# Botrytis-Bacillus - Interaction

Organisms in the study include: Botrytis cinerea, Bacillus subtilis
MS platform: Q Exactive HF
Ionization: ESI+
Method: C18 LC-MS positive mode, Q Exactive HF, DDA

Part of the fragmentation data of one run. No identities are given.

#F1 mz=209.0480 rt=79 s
m/z, intensité
209.048, 0.367
203.939, 1.000
181.134, 0.570
106.849, 0.183
70.066, 0.402
50.905, 0.215

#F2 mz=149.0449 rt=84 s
m/z, intensité
149.045, 0.525
138.985, 0.137
133.014, 0.114
121.028, 0.333
116.966, 0.090
115.970, 0.284
112.979, 0.078
101.063, 0.088
93.070, 0.096
93.037, 0.469
91.058, 1.000
79.950, 0.142
75.027, 0.263
73.047, 0.462

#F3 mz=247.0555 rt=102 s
m/z, intensité
224.040, 1.000
219.095, 0.045
205.084, 0.043
201.023, 0.803
188.107, 0.056
175.052, 0.049
159.081, 0.063
139.983, 0.097
124.087, 0.214
116.966, 0.124
80.945, 0.068

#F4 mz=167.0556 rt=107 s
m/z, intensité
167.055, 1.000
121.065, 0.369
103.874, 0.277
79.055, 0.387
70.066, 0.263
56.965, 0.293
56.900, 0.250
51.980, 0.250

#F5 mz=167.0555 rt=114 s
m/z, intensité
167.056, 1.000
149.059, 0.374
139.124, 0.338
139.086, 0.523
121.065, 0.763
109.065, 0.515
107.086, 0.491
93.070, 0.478
63.014, 0.324
56.966, 0.464
56.060, 0.318
52.014, 0.374

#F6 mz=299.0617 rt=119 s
m/z, intensité
299.062, 1.000
285.028, 0.069
283.029, 0.232
281.054, 0.044
267.113, 0.295
223.087, 0.135
221.770, 0.106
211.085, 0.044
91.058, 0.036

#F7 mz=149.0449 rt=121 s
m/z, intensité
149.045, 0.469
121.065, 0.219
121.028, 0.353
116.967, 0.186
115.970, 0.352
93.037, 0.540
91.058, 1.000
75.027, 0.337
73.047, 0.315

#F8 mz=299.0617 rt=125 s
m/z, intensité
299.062, 0.493
285.027, 0.070
283.029, 0.094
268.997, 0.025
267.113, 1.000
249.103, 0.141
223.087, 0.307
221.109, 0.029
218.848, 0.166
213.065, 0.031
211.086, 0.063
207.091, 0.025
185.071, 0.052
144.190, 0.021
73.047, 0.025

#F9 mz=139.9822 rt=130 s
m/z, intensité
139.982, 0.524
116.966, 1.000
98.956, 0.067
95.050, 0.041
94.066, 0.024
80.946, 0.225
74.097, 0.052

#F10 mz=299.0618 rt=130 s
m/z, intensité
299.062, 0.765
285.027, 0.087
283.029, 0.165
281.052, 0.081
267.113, 1.000
249.102, 0.124
223.087, 0.306
218.847, 0.252
211.087, 0.080
188.144, 0.037
185.072, 0.041
99.982, 0.030
91.058, 0.046
74.010, 0.030

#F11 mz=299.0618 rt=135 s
m/z, intensité
299.062, 0.947
285.027, 0.130
283.030, 0.263
267.113, 1.000
249.101, 0.098
223.087, 0.286
222.093, 0.071
222.072, 0.110
108.014, 0.062
78.990, 0.053
59.903, 0.056

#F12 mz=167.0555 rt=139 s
m/z, intensité
167.055, 1.000
143.977, 0.280
138.985, 0.381
121.102, 0.386
121.065, 0.493
107.086, 0.278
93.070, 0.381
79.055, 0.309
